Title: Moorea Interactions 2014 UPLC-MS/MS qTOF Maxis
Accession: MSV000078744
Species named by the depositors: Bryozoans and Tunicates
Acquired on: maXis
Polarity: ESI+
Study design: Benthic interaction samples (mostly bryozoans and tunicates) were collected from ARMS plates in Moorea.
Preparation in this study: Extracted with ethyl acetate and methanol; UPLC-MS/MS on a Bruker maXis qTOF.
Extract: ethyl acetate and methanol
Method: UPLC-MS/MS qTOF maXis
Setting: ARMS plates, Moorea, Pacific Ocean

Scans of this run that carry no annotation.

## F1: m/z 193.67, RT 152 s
Peak m/z | 53.53 | 89.31 | 92.85 | 100.79 | 116.75 | 133.84 | 134.73 | 138.73 | 156.71 | 164.69
Abundance | 457 | 417 | 388 | 495 | 388 | 437 | 1000 | 854 | 379 | 437

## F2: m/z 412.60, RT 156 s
Peak m/z | 316.33 | 318.37 | 332.62 | 336.31 | 345.50 | 348.30 | 351.30 | 352.30 | 370.28 | 392.23
Abundance | 456 | 522 | 389 | 467 | 500 | 511 | 433 | 1000 | 467 | 422

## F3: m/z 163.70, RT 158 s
Peak m/z | 90.13 | 97.84 | 117.75 | 124.78 | 125.27 | 134.72 | 134.77 | 147.78 | 152.70 | 163.70
Abundance | 481 | 500 | 471 | 452 | 433 | 481 | 635 | 433 | 433 | 1000

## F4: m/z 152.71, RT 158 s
Peak m/z | 48.44 | 51.53 | 116.75 | 117.75 | 118.08 | 134.73 | 134.76 | 135.47 | 135.72 | 152.71
Abundance | 278 | 245 | 1000 | 297 | 65 | 297 | 252 | 58 | 355 | 258

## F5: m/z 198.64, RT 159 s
Peak m/z | 87.14 | 88.46 | 89.64 | 92.14 | 127.93 | 138.73 | 140.74 | 156.71 | 158.71 | 174.69
Abundance | 281 | 281 | 276 | 270 | 324 | 654 | 330 | 702 | 449 | 1000

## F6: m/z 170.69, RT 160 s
Peak m/z | 115.78 | 124.78 | 131.74 | 134.72 | 136.73 | 143.26 | 152.71 | 152.74 | 163.40 | 163.70
Abundance | 487 | 1000 | 430 | 760 | 421 | 529 | 628 | 438 | 413 | 405

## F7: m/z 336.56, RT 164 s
Peak m/z | 53.43 | 87.93 | 168.71 | 179.65 | 244.54 | 254.01 | 288.33 | 290.48 | 300.41 | 301.92
Abundance | 1000 | 423 | 452 | 404 | 625 | 471 | 452 | 442 | 442 | 490

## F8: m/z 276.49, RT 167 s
Peak m/z | 116.74 | 152.71 | 161.67 | 170.68 | 194.59 | 196.11 | 198.62 | 211.87 | 216.59 | 234.57
Abundance | 427 | 479 | 427 | 436 | 419 | 547 | 402 | 427 | 624 | 1000

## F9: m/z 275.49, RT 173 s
Peak m/z | 126.08 | 170.69 | 189.13 | 212.57 | 230.56 | 234.58 | 252.56 | 253.53 | 254.56 | 270.98
Abundance | 369 | 456 | 376 | 409 | 423 | 1000 | 470 | 383 | 543 | 429

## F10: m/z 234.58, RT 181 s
Peak m/z | 58.54 | 61.74 | 76.41 | 97.84 | 148.70 | 169.10 | 174.70 | 191.64 | 217.61 | 234.57
Abundance | 505 | 579 | 547 | 516 | 579 | 495 | 579 | 568 | 600 | 1000

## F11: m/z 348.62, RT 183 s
Peak m/z | 82.70 | 185.14 | 216.70 | 241.50 | 263.27 | 266.52 | 282.42 | 304.42 | 321.84 | 348.62
Abundance | 212 | 192 | 216 | 184 | 216 | 196 | 200 | 188 | 192 | 1000

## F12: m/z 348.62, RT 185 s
Peak m/z | 178.69 | 193.81 | 213.81 | 215.53 | 216.70 | 270.00 | 286.13 | 297.43 | 323.88 | 348.62
Abundance | 203 | 212 | 170 | 158 | 176 | 182 | 170 | 170 | 161 | 1000

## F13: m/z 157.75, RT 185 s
Peak m/z | 88.81 | 97.80 | 106.79 | 107.30 | 115.78 | 124.78 | 133.77 | 134.26 | 140.72 | 152.70
Abundance | 709 | 454 | 846 | 654 | 464 | 491 | 1000 | 564 | 436 | 537

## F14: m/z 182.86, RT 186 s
Peak m/z | 65.23 | 88.81 | 97.84 | 106.79 | 115.78 | 124.77 | 133.76 | 134.26 | 142.75 | 172.69
Abundance | 478 | 522 | 504 | 672 | 1000 | 912 | 549 | 487 | 522 | 504

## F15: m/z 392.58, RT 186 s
Peak m/z | 96.98 | 119.89 | 134.84 | 148.79 | 203.68 | 235.69 | 308.26 | 335.33 | 360.77 | 363.25
Abundance | 478 | 433 | 410 | 1000 | 373 | 381 | 366 | 396 | 433 | 418

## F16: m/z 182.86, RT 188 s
Peak m/z | 97.80 | 98.81 | 101.78 | 106.79 | 115.78 | 116.75 | 124.77 | 126.76 | 133.76 | 174.69
Abundance | 548 | 537 | 537 | 695 | 1000 | 474 | 505 | 484 | 548 | 505

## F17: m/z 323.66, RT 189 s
Peak m/z | 69.58 | 123.89 | 126.88 | 128.90 | 182.85 | 189.60 | 223.82 | 280.68 | 283.21 | 309.77
Abundance | 374 | 1000 | 380 | 696 | 456 | 361 | 367 | 380 | 361 | 361

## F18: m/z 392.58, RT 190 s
Peak m/z | 148.78 | 187.73 | 189.81 | 208.28 | 224.53 | 235.68 | 247.54 | 311.88 | 322.89 | 392.58
Abundance | 209 | 124 | 121 | 134 | 137 | 124 | 119 | 152 | 144 | 1000

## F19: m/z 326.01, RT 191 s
Peak m/z | 109.89 | 128.89 | 129.88 | 198.86 | 223.58 | 224.57 | 226.75 | 280.49 | 280.67 | 295.44
Abundance | 722 | 548 | 437 | 571 | 452 | 516 | 1000 | 460 | 524 | 444

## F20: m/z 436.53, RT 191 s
Peak m/z | 156.86 | 184.87 | 266.64 | 327.36 | 331.30 | 340.99 | 370.27 | 378.26 | 391.28 | 436.53
Abundance | 285 | 391 | 318 | 331 | 391 | 371 | 305 | 324 | 377 | 1000

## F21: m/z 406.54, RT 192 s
Peak m/z | 129.88 | 274.67 | 279.58 | 282.45 | 292.42 | 303.40 | 318.40 | 344.69 | 348.63 | 406.53
Abundance | 376 | 331 | 312 | 331 | 325 | 299 | 287 | 357 | 542 | 1000

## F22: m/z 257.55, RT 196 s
Peak m/z | 51.74 | 108.82 | 134.73 | 150.69 | 198.60 | 198.68 | 200.60 | 223.73 | 235.57 | 236.57
Abundance | 376 | 289 | 275 | 363 | 1000 | 295 | 282 | 409 | 309 | 322

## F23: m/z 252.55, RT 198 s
Peak m/z | 63.60 | 173.19 | 184.63 | 198.61 | 216.58 | 217.08 | 234.57 | 235.56 | 235.61 | 252.55
Abundance | 422 | 586 | 448 | 845 | 595 | 465 | 1000 | 690 | 448 | 690

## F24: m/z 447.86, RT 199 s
Peak m/z | 64.95 | 109.88 | 225.75 | 227.77 | 304.16 | 344.62 | 344.85 | 356.32 | 358.96 | 372.22
Abundance | 735 | 691 | 706 | 956 | 1000 | 706 | 691 | 809 | 912 | 794

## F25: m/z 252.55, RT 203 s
Peak m/z | 97.83 | 180.64 | 198.61 | 208.10 | 216.59 | 217.59 | 232.61 | 234.57 | 235.55 | 236.57
Abundance | 326 | 366 | 635 | 372 | 577 | 503 | 314 | 1000 | 498 | 337

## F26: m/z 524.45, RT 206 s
Peak m/z | 174.84 | 225.79 | 256.79 | 292.01 | 292.43 | 379.23 | 399.73 | 478.04 | 521.11 | 524.44
Abundance | 140 | 140 | 157 | 159 | 140 | 157 | 151 | 135 | 140 | 1000

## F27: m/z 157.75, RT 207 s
Peak m/z | 88.81 | 115.78 | 116.75 | 124.77 | 125.77 | 133.77 | 134.72 | 138.74 | 142.74 | 142.76
Abundance | 642 | 1000 | 632 | 653 | 526 | 1000 | 800 | 484 | 569 | 642

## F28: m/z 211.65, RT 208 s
Peak m/z | 102.81 | 106.80 | 115.78 | 116.78 | 117.28 | 133.76 | 138.73 | 145.71 | 172.69 | 176.70
Abundance | 515 | 644 | 1000 | 525 | 535 | 891 | 525 | 614 | 574 | 792

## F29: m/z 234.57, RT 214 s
Peak m/z | 117.74 | 132.74 | 134.73 | 148.77 | 158.68 | 168.70 | 182.62 | 198.61 | 216.59 | 234.58
Abundance | 418 | 491 | 473 | 482 | 482 | 455 | 464 | 1000 | 627 | 682

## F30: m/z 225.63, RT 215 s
Peak m/z | 84.99 | 100.79 | 104.79 | 119.77 | 120.76 | 122.78 | 138.31 | 138.74 | 156.66 | 186.66
Abundance | 318 | 302 | 357 | 294 | 465 | 310 | 458 | 1000 | 403 | 310

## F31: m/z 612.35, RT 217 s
Peak m/z | 70.20 | 129.88 | 133.88 | 165.88 | 176.82 | 255.50 | 438.07 | 493.96 | 533.39 | 612.36
Abundance | 170 | 173 | 184 | 162 | 173 | 184 | 177 | 166 | 196 | 1000

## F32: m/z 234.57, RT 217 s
Peak m/z | 106.78 | 158.73 | 161.73 | 184.68 | 194.38 | 198.60 | 198.62 | 216.60 | 222.42 | 234.57
Abundance | 403 | 428 | 588 | 765 | 445 | 689 | 681 | 563 | 420 | 1000

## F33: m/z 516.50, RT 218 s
Peak m/z | 129.86 | 155.82 | 209.26 | 214.77 | 285.73 | 286.73 | 304.74 | 328.62 | 426.22 | 435.56
Abundance | 249 | 289 | 289 | 665 | 1000 | 442 | 259 | 259 | 259 | 330

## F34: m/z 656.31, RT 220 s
Peak m/z | 115.85 | 133.87 | 135.86 | 232.79 | 382.27 | 524.52 | 530.87 | 531.98 | 628.81 | 656.31
Abundance | 165 | 174 | 186 | 207 | 211 | 211 | 194 | 178 | 174 | 1000

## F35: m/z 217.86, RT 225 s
Peak m/z | 101.92 | 111.86 | 116.74 | 124.79 | 154.77 | 155.66 | 156.72 | 173.67 | 184.64 | 210.53
Abundance | 558 | 526 | 1000 | 484 | 474 | 463 | 505 | 442 | 632 | 558

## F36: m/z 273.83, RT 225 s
Peak m/z | 91.74 | 105.92 | 173.80 | 185.59 | 194.60 | 194.66 | 198.61 | 216.59 | 234.58 | 248.54
Abundance | 377 | 369 | 446 | 484 | 415 | 407 | 1000 | 669 | 738 | 438

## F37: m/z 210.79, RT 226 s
Peak m/z | 69.95 | 120.76 | 133.75 | 133.76 | 134.73 | 139.75 | 148.65 | 168.71 | 186.67 | 194.64
Abundance | 521 | 511 | 660 | 1000 | 596 | 574 | 500 | 574 | 458 | 468

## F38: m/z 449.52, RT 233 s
Peak m/z | 119.89 | 144.84 | 218.58 | 272.73 | 324.40 | 329.36 | 339.13 | 446.51 | 447.03 | 449.52
Abundance | 163 | 148 | 193 | 160 | 154 | 154 | 154 | 267 | 175 | 1000

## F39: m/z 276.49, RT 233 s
Peak m/z | 87.49 | 172.78 | 185.89 | 198.61 | 216.59 | 216.63 | 218.58 | 232.05 | 234.57 | 262.52
Abundance | 365 | 331 | 331 | 561 | 453 | 345 | 358 | 412 | 1000 | 358

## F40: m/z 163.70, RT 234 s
Peak m/z | 103.85 | 106.79 | 112.53 | 116.75 | 119.83 | 125.78 | 128.44 | 133.77 | 141.08 | 142.75
Abundance | 500 | 1000 | 633 | 567 | 478 | 578 | 533 | 678 | 533 | 700

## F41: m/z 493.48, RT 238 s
Peak m/z | 47.80 | 145.86 | 216.77 | 359.80 | 382.21 | 394.14 | 440.64 | 448.09 | 452.08 | 493.47
Abundance | 368 | 389 | 417 | 361 | 354 | 340 | 375 | 361 | 326 | 1000

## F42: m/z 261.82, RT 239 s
Peak m/z | 49.82 | 100.45 | 101.93 | 106.79 | 155.30 | 155.92 | 199.88 | 200.88 | 215.56 | 246.68
Abundance | 216 | 234 | 229 | 260 | 251 | 251 | 1000 | 273 | 247 | 229

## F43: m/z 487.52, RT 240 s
Peak m/z | 89.23 | 295.87 | 303.35 | 312.38 | 359.30 | 389.73 | 398.72 | 427.55 | 428.17 | 487.51
Abundance | 438 | 412 | 404 | 438 | 438 | 456 | 430 | 447 | 412 | 1000

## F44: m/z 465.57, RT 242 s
Peak m/z | 148.78 | 200.84 | 212.82 | 276.52 | 298.56 | 311.38 | 318.74 | 336.71 | 338.66 | 411.61
Abundance | 500 | 482 | 918 | 473 | 527 | 437 | 636 | 627 | 455 | 1000

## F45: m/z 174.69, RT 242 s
Peak m/z | 118.89 | 125.27 | 133.77 | 138.73 | 139.73 | 152.70 | 156.71 | 158.72 | 171.71 | 174.69
Abundance | 533 | 619 | 500 | 848 | 500 | 565 | 478 | 565 | 554 | 1000

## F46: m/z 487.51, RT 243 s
Peak m/z | 134.78 | 336.37 | 349.80 | 351.31 | 356.35 | 364.94 | 408.20 | 428.17 | 446.15 | 487.51
Abundance | 242 | 253 | 268 | 253 | 237 | 242 | 335 | 557 | 283 | 1000

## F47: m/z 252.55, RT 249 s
Peak m/z | 166.69 | 170.70 | 174.70 | 181.12 | 182.70 | 191.84 | 205.26 | 216.59 | 234.57 | 244.23
Abundance | 226 | 237 | 207 | 233 | 181 | 203 | 177 | 260 | 1000 | 184

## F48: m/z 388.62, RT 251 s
Peak m/z | 172.77 | 179.61 | 201.62 | 229.79 | 260.57 | 318.39 | 322.80 | 337.33 | 346.33 | 388.63
Abundance | 465 | 442 | 403 | 419 | 419 | 380 | 387 | 380 | 411 | 1000

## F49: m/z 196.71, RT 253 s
Peak m/z | 69.70 | 84.69 | 120.76 | 138.64 | 138.74 | 156.71 | 174.69 | 175.11 | 175.69 | 183.66
Abundance | 270 | 281 | 281 | 356 | 603 | 1000 | 661 | 287 | 259 | 264

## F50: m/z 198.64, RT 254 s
Peak m/z | 120.76 | 122.75 | 138.73 | 138.74 | 156.71 | 157.70 | 158.72 | 174.69 | 175.70 | 186.63
Abundance | 383 | 234 | 249 | 347 | 237 | 243 | 255 | 1000 | 169 | 169

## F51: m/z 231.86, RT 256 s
Peak m/z | 63.75 | 98.84 | 101.93 | 139.74 | 143.72 | 152.70 | 176.70 | 194.59 | 198.60 | 201.75
Abundance | 371 | 619 | 557 | 433 | 485 | 350 | 330 | 381 | 1000 | 258

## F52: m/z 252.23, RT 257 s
Peak m/z | 128.79 | 140.82 | 180.79 | 202.37 | 207.30 | 216.59 | 230.93 | 232.56 | 234.57 | 252.54
Abundance | 421 | 381 | 397 | 460 | 437 | 651 | 469 | 445 | 1000 | 381

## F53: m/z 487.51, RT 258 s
Peak m/z | 118.89 | 250.54 | 290.48 | 332.33 | 412.60 | 428.17 | 429.16 | 453.10 | 469.53 | 487.51
Abundance | 113 | 121 | 107 | 146 | 175 | 280 | 113 | 106 | 136 | 1000

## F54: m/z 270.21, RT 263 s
Peak m/z | 143.25 | 171.29 | 172.24 | 180.29 | 194.66 | 196.61 | 198.27 | 230.27 | 234.57 | 243.24
Abundance | 580 | 560 | 520 | 600 | 680 | 590 | 520 | 880 | 510 | 1000

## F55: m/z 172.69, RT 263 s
Peak m/z | 96.74 | 116.74 | 120.75 | 127.86 | 134.73 | 138.73 | 156.71 | 165.70 | 170.68 | 172.69
Abundance | 354 | 716 | 323 | 276 | 307 | 630 | 1000 | 276 | 307 | 409

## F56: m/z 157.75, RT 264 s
Peak m/z | 54.52 | 89.54 | 97.80 | 99.79 | 106.79 | 120.74 | 124.77 | 125.77 | 133.76 | 142.76
Abundance | 388 | 725 | 408 | 653 | 623 | 459 | 1000 | 490 | 500 | 531

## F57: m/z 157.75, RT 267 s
Peak m/z | 47.95 | 56.67 | 97.80 | 106.79 | 111.87 | 115.78 | 116.77 | 118.77 | 120.76 | 138.73
Abundance | 490 | 511 | 1000 | 552 | 469 | 521 | 656 | 500 | 469 | 479

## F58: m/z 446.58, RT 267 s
Peak m/z | 212.78 | 212.82 | 303.65 | 308.42 | 315.43 | 321.68 | 333.77 | 352.31 | 365.29 | 446.57
Abundance | 225 | 189 | 242 | 220 | 211 | 211 | 247 | 203 | 216 | 1000

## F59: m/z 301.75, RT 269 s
Peak m/z | 87.35 | 158.57 | 194.59 | 214.70 | 234.24 | 234.26 | 243.24 | 243.74 | 260.50 | 301.82
Abundance | 188 | 208 | 249 | 188 | 185 | 204 | 192 | 201 | 204 | 1000

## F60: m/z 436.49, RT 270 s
Peak m/z | 269.47 | 280.22 | 310.46 | 314.35 | 320.88 | 323.39 | 329.36 | 366.28 | 368.39 | 436.49
Abundance | 248 | 289 | 211 | 224 | 215 | 228 | 211 | 224 | 219 | 1000

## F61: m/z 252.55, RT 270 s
Peak m/z | 84.97 | 104.90 | 130.78 | 171.71 | 172.82 | 198.61 | 216.59 | 223.57 | 234.58 | 252.55
Abundance | 388 | 380 | 479 | 405 | 380 | 703 | 1000 | 479 | 934 | 388

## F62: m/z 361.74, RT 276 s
Peak m/z | 102.50 | 159.83 | 249.77 | 280.16 | 299.81 | 300.81 | 320.38 | 327.37 | 336.83 | 361.74
Abundance | 371 | 492 | 419 | 387 | 1000 | 427 | 371 | 379 | 387 | 750

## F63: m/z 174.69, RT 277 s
Peak m/z | 93.82 | 115.79 | 125.79 | 133.76 | 134.73 | 138.73 | 146.26 | 156.71 | 157.70 | 174.69
Abundance | 294 | 262 | 275 | 387 | 269 | 287 | 275 | 1000 | 269 | 850

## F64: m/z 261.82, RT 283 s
Peak m/z | 117.90 | 132.83 | 173.29 | 200.60 | 202.31 | 213.87 | 215.87 | 216.59 | 236.57 | 261.81
Abundance | 150 | 84 | 94 | 124 | 109 | 1000 | 118 | 97 | 131 | 112

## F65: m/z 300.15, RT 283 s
Peak m/z | 169.79 | 180.29 | 222.25 | 225.26 | 230.27 | 243.24 | 243.74 | 245.22 | 252.23 | 269.46
Abundance | 386 | 407 | 436 | 386 | 586 | 1000 | 564 | 386 | 386 | 421

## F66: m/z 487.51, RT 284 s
Peak m/z | 94.93 | 244.73 | 288.61 | 368.29 | 381.91 | 386.25 | 392.20 | 469.53 | 470.53 | 487.51
Abundance | 60 | 75 | 55 | 72 | 58 | 65 | 86 | 109 | 83 | 1000

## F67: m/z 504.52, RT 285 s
Peak m/z | 115.86 | 228.67 | 307.37 | 368.77 | 410.89 | 418.90 | 438.44 | 487.79 | 504.45 | 504.52
Abundance | 151 | 154 | 127 | 159 | 170 | 157 | 127 | 130 | 278 | 1000

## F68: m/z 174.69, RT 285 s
Peak m/z | 98.77 | 98.84 | 107.91 | 120.76 | 134.26 | 134.73 | 138.73 | 156.71 | 157.71 | 174.69
Abundance | 408 | 469 | 602 | 490 | 510 | 939 | 571 | 633 | 612 | 1000

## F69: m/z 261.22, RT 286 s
Peak m/z | 146.88 | 164.66 | 196.27 | 198.95 | 200.40 | 213.88 | 218.59 | 228.57 | 236.49 | 250.51
Abundance | 505 | 505 | 555 | 604 | 634 | 1000 | 475 | 495 | 495 | 495

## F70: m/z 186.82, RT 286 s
Peak m/z | 62.90 | 88.81 | 97.80 | 112.06 | 116.79 | 120.76 | 124.77 | 128.82 | 135.25 | 138.72
Abundance | 531 | 562 | 1000 | 615 | 823 | 729 | 573 | 490 | 521 | 906

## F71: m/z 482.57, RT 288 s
Peak m/z | 70.55 | 102.32 | 153.45 | 182.84 | 184.83 | 266.68 | 336.71 | 383.73 | 411.62 | 412.62
Abundance | 281 | 276 | 262 | 276 | 266 | 257 | 580 | 266 | 1000 | 589

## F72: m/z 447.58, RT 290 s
Peak m/z | 122.88 | 157.83 | 208.80 | 226.78 | 226.82 | 238.80 | 318.73 | 336.71 | 358.52 | 411.62
Abundance | 500 | 792 | 567 | 567 | 1000 | 675 | 967 | 725 | 500 | 533

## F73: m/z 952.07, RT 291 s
Peak m/z | 182.85 | 251.39 | 429.61 | 487.51 | 488.51 | 505.52 | 615.74 | 815.01 | 821.84 | 855.96
Abundance | 385 | 385 | 475 | 1000 | 443 | 361 | 344 | 361 | 361 | 377

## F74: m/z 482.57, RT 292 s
Peak m/z | 53.41 | 101.92 | 183.78 | 290.38 | 318.72 | 336.71 | 357.63 | 404.20 | 411.62 | 423.20
Abundance | 370 | 315 | 333 | 327 | 400 | 782 | 345 | 315 | 1000 | 315

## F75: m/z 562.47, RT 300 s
Peak m/z | 67.16 | 103.94 | 134.87 | 183.78 | 295.78 | 371.28 | 416.66 | 427.14 | 431.61 | 562.47
Abundance | 110 | 126 | 122 | 250 | 105 | 119 | 110 | 122 | 117 | 1000

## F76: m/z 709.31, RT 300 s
Peak m/z | 99.83 | 128.87 | 321.71 | 362.29 | 410.40 | 436.41 | 436.49 | 437.49 | 537.65 | 550.86
Abundance | 270 | 239 | 270 | 233 | 288 | 270 | 1000 | 227 | 245 | 276

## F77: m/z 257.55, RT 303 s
Peak m/z | 106.91 | 134.86 | 138.66 | 174.65 | 185.60 | 188.61 | 204.60 | 234.56 | 236.57 | 252.54
Abundance | 457 | 439 | 431 | 517 | 448 | 457 | 483 | 758 | 638 | 1000

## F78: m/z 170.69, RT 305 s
Peak m/z | 100.83 | 105.38 | 113.76 | 115.79 | 116.74 | 118.75 | 131.79 | 133.76 | 134.52 | 134.73
Abundance | 473 | 418 | 436 | 409 | 1000 | 555 | 418 | 555 | 409 | 800

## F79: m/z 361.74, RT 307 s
Peak m/z | 74.34 | 101.93 | 131.89 | 145.89 | 284.44 | 299.80 | 300.81 | 301.82 | 316.78 | 318.67
Abundance | 467 | 476 | 486 | 543 | 628 | 1000 | 600 | 543 | 467 | 486

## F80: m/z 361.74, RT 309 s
Peak m/z | 147.86 | 153.46 | 193.82 | 235.93 | 237.87 | 255.85 | 299.81 | 309.42 | 328.34 | 361.75
Abundance | 262 | 278 | 251 | 251 | 321 | 631 | 1000 | 321 | 283 | 572

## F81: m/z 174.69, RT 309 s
Peak m/z | 82.75 | 104.79 | 117.75 | 118.90 | 130.88 | 138.73 | 140.73 | 141.84 | 156.71 | 174.70
Abundance | 356 | 318 | 455 | 341 | 348 | 515 | 402 | 394 | 750 | 1000

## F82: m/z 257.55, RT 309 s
Peak m/z | 171.12 | 200.61 | 200.64 | 213.63 | 220.62 | 234.57 | 236.56 | 252.53 | 252.55 | 255.84
Abundance | 459 | 476 | 548 | 581 | 451 | 1000 | 557 | 540 | 879 | 581

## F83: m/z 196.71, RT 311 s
Peak m/z | 57.34 | 96.84 | 128.87 | 138.73 | 146.54 | 156.71 | 157.71 | 170.77 | 174.69 | 175.69
Abundance | 192 | 201 | 229 | 402 | 224 | 542 | 201 | 206 | 1000 | 220

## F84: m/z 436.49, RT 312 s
Peak m/z | 122.92 | 203.89 | 303.63 | 307.35 | 323.77 | 368.28 | 383.51 | 396.23 | 432.18 | 436.49
Abundance | 193 | 161 | 150 | 164 | 161 | 153 | 168 | 161 | 161 | 1000

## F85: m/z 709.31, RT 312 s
Peak m/z | 103.94 | 141.21 | 181.80 | 295.78 | 299.16 | 416.62 | 436.49 | 437.49 | 438.49 | 477.08
Abundance | 35 | 35 | 34 | 53 | 39 | 35 | 1000 | 227 | 119 | 35

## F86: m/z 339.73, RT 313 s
Peak m/z | 120.32 | 140.69 | 225.50 | 236.25 | 239.85 | 260.60 | 262.64 | 279.67 | 299.43 | 339.74
Abundance | 448 | 408 | 440 | 360 | 1000 | 464 | 392 | 336 | 328 | 832

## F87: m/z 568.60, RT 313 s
Peak m/z | 120.70 | 134.89 | 288.55 | 295.78 | 296.78 | 317.60 | 412.87 | 466.03 | 512.95 | 565.40
Abundance | 279 | 221 | 255 | 1000 | 226 | 303 | 226 | 221 | 221 | 226

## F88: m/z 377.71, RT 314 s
Peak m/z | 99.93 | 121.89 | 192.59 | 192.91 | 223.75 | 248.34 | 264.42 | 271.46 | 285.82 | 375.67
Abundance | 382 | 423 | 374 | 455 | 382 | 463 | 390 | 390 | 1000 | 431

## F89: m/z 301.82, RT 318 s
Peak m/z | 105.92 | 161.72 | 186.27 | 194.60 | 205.41 | 212.58 | 215.55 | 237.55 | 283.84 | 301.82
Abundance | 1000 | 539 | 520 | 627 | 579 | 833 | 647 | 471 | 539 | 882

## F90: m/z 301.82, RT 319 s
Peak m/z | 151.16 | 205.55 | 211.89 | 224.66 | 230.56 | 238.49 | 247.48 | 257.86 | 258.48 | 301.82
Abundance | 252 | 317 | 252 | 262 | 267 | 248 | 243 | 238 | 243 | 1000

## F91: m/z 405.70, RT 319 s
Peak m/z | 100.51 | 131.89 | 145.88 | 151.33 | 161.87 | 255.85 | 299.81 | 343.76 | 344.76 | 405.71
Abundance | 214 | 367 | 361 | 183 | 165 | 205 | 1000 | 385 | 239 | 364

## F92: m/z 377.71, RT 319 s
Peak m/z | 138.40 | 138.71 | 175.86 | 227.86 | 241.85 | 254.50 | 293.42 | 329.35 | 329.78 | 377.71
Abundance | 377 | 355 | 370 | 572 | 1000 | 370 | 384 | 442 | 572 | 812

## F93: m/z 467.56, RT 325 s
Peak m/z | 81.39 | 103.94 | 125.82 | 159.88 | 183.78 | 204.71 | 329.36 | 358.79 | 360.28 | 410.17
Abundance | 619 | 800 | 552 | 486 | 1000 | 533 | 581 | 533 | 514 | 495

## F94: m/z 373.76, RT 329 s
Peak m/z | 66.18 | 129.33 | 213.70 | 253.45 | 311.82 | 314.33 | 320.39 | 355.34 | 355.78 | 371.66
Abundance | 394 | 426 | 402 | 426 | 1000 | 451 | 434 | 385 | 394 | 410

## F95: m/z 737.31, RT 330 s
Peak m/z | 187.74 | 323.76 | 392.60 | 436.49 | 437.49 | 558.92 | 606.03 | 631.66 | 683.60 | 737.33
Abundance | 329 | 272 | 279 | 1000 | 475 | 260 | 247 | 297 | 253 | 380

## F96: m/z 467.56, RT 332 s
Peak m/z | 103.94 | 134.79 | 134.83 | 160.50 | 175.12 | 183.78 | 185.78 | 190.31 | 231.99 | 272.66
Abundance | 1000 | 500 | 490 | 471 | 490 | 865 | 586 | 567 | 490 | 606

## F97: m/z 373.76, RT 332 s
Peak m/z | 124.76 | 171.52 | 241.49 | 262.48 | 308.38 | 311.82 | 323.45 | 354.32 | 356.78 | 373.76
Abundance | 277 | 303 | 277 | 309 | 277 | 1000 | 309 | 441 | 314 | 346

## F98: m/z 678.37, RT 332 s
Peak m/z | 263.86 | 310.62 | 397.21 | 410.63 | 436.49 | 437.49 | 462.13 | 501.67 | 541.62 | 678.37
Abundance | 155 | 165 | 159 | 165 | 498 | 265 | 181 | 155 | 165 | 1000

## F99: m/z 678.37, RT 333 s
Peak m/z | 263.85 | 436.49 | 437.50 | 488.99 | 519.33 | 519.68 | 550.13 | 564.37 | 596.29 | 678.37
Abundance | 94 | 343 | 160 | 114 | 97 | 94 | 121 | 110 | 108 | 1000

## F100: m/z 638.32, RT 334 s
Peak m/z | 174.85 | 276.73 | 315.93 | 436.48 | 437.49 | 486.01 | 489.53 | 499.31 | 507.92 | 627.73
Abundance | 194 | 183 | 170 | 1000 | 599 | 173 | 159 | 194 | 194 | 180

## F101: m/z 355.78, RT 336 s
Peak m/z | 81.42 | 158.86 | 185.61 | 196.59 | 225.51 | 225.59 | 240.65 | 291.43 | 311.82 | 355.77
Abundance | 482 | 357 | 350 | 357 | 371 | 343 | 392 | 329 | 336 | 1000

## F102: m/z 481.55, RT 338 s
Peak m/z | 103.94 | 110.50 | 130.88 | 170.97 | 183.51 | 183.78 | 197.48 | 236.72 | 308.73 | 338.40
Abundance | 242 | 242 | 269 | 242 | 237 | 1000 | 260 | 256 | 269 | 256

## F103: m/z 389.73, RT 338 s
Peak m/z | 118.83 | 149.78 | 174.74 | 185.64 | 229.20 | 282.45 | 311.37 | 327.79 | 365.30 | 389.73
Abundance | 391 | 367 | 438 | 531 | 539 | 406 | 562 | 555 | 453 | 1000

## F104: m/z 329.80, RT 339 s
Peak m/z | 46.09 | 146.29 | 154.84 | 164.81 | 222.70 | 241.53 | 269.48 | 271.49 | 311.82 | 329.80
Abundance | 311 | 360 | 329 | 354 | 311 | 329 | 304 | 348 | 1000 | 708

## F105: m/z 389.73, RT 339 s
Peak m/z | 131.89 | 132.90 | 174.73 | 192.77 | 206.53 | 219.57 | 242.05 | 297.42 | 327.17 | 327.79
Abundance | 333 | 321 | 1000 | 309 | 340 | 309 | 315 | 327 | 333 | 697

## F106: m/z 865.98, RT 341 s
Peak m/z | 103.94 | 412.68 | 450.40 | 452.44 | 453.44 | 454.43 | 454.61 | 465.59 | 752.23 | 753.14
Abundance | 187 | 196 | 192 | 1000 | 255 | 174 | 200 | 179 | 174 | 204

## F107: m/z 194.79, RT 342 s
Peak m/z | 47.31 | 94.90 | 107.17 | 120.83 | 133.76 | 136.75 | 154.74 | 156.76 | 167.80 | 174.69
Abundance | 617 | 496 | 435 | 1000 | 583 | 383 | 365 | 461 | 356 | 374

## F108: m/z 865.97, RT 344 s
Peak m/z | 328.14 | 331.20 | 436.19 | 436.49 | 452.15 | 452.44 | 452.58 | 453.44 | 453.59 | 454.43
Abundance | 25 | 32 | 24 | 35 | 35 | 1000 | 24 | 280 | 52 | 110

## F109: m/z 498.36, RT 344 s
Peak m/z | 103.94 | 124.79 | 142.77 | 152.74 | 160.46 | 183.78 | 184.71 | 436.49 | 437.49 | 452.42
Abundance | 612 | 1000 | 573 | 589 | 884 | 945 | 581 | 899 | 597 | 674

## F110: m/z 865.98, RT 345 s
Peak m/z | 292.33 | 350.20 | 380.54 | 437.53 | 451.59 | 452.44 | 453.44 | 453.59 | 454.43 | 454.59
Abundance | 60 | 71 | 53 | 55 | 72 | 1000 | 391 | 98 | 155 | 75

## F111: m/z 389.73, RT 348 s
Peak m/z | 145.89 | 148.78 | 268.71 | 283.84 | 284.84 | 297.83 | 327.79 | 328.79 | 371.75 | 389.73
Abundance | 61 | 60 | 60 | 1000 | 154 | 96 | 543 | 105 | 171 | 410

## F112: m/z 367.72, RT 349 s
Peak m/z | 120.91 | 124.92 | 146.74 | 199.86 | 202.20 | 286.47 | 291.62 | 328.37 | 367.67 | 367.72
Abundance | 222 | 291 | 232 | 232 | 276 | 256 | 227 | 296 | 232 | 1000

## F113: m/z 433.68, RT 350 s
Peak m/z | 72.80 | 131.89 | 279.92 | 302.73 | 327.29 | 327.79 | 366.00 | 371.74 | 372.75 | 433.69
Abundance | 213 | 431 | 251 | 205 | 218 | 611 | 251 | 527 | 540 | 1000

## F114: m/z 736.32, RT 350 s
Peak m/z | 130.89 | 233.81 | 355.67 | 436.49 | 545.84 | 605.94 | 619.16 | 669.79 | 700.61 | 736.31
Abundance | 626 | 485 | 576 | 687 | 596 | 475 | 455 | 576 | 515 | 1000

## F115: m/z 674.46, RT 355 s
Peak m/z | 214.72 | 279.82 | 296.59 | 300.72 | 331.29 | 412.49 | 469.00 | 501.69 | 519.67 | 550.33
Abundance | 415 | 425 | 453 | 443 | 443 | 443 | 519 | 1000 | 953 | 425

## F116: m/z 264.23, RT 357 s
Peak m/z | 65.76 | 141.82 | 147.30 | 152.70 | 166.27 | 183.78 | 198.65 | 210.63 | 240.55 | 257.63
Abundance | 440 | 431 | 560 | 495 | 477 | 1000 | 486 | 853 | 495 | 468

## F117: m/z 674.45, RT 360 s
Peak m/z | 83.26 | 103.94 | 278.18 | 428.15 | 428.61 | 502.68 | 519.67 | 521.67 | 538.83 | 570.81
Abundance | 400 | 432 | 368 | 456 | 376 | 400 | 1000 | 376 | 368 | 392

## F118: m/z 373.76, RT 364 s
Peak m/z | 98.90 | 121.88 | 122.85 | 193.71 | 205.53 | 311.82 | 316.71 | 321.13 | 323.80 | 373.76
Abundance | 152 | 152 | 165 | 202 | 146 | 1000 | 152 | 161 | 146 | 283
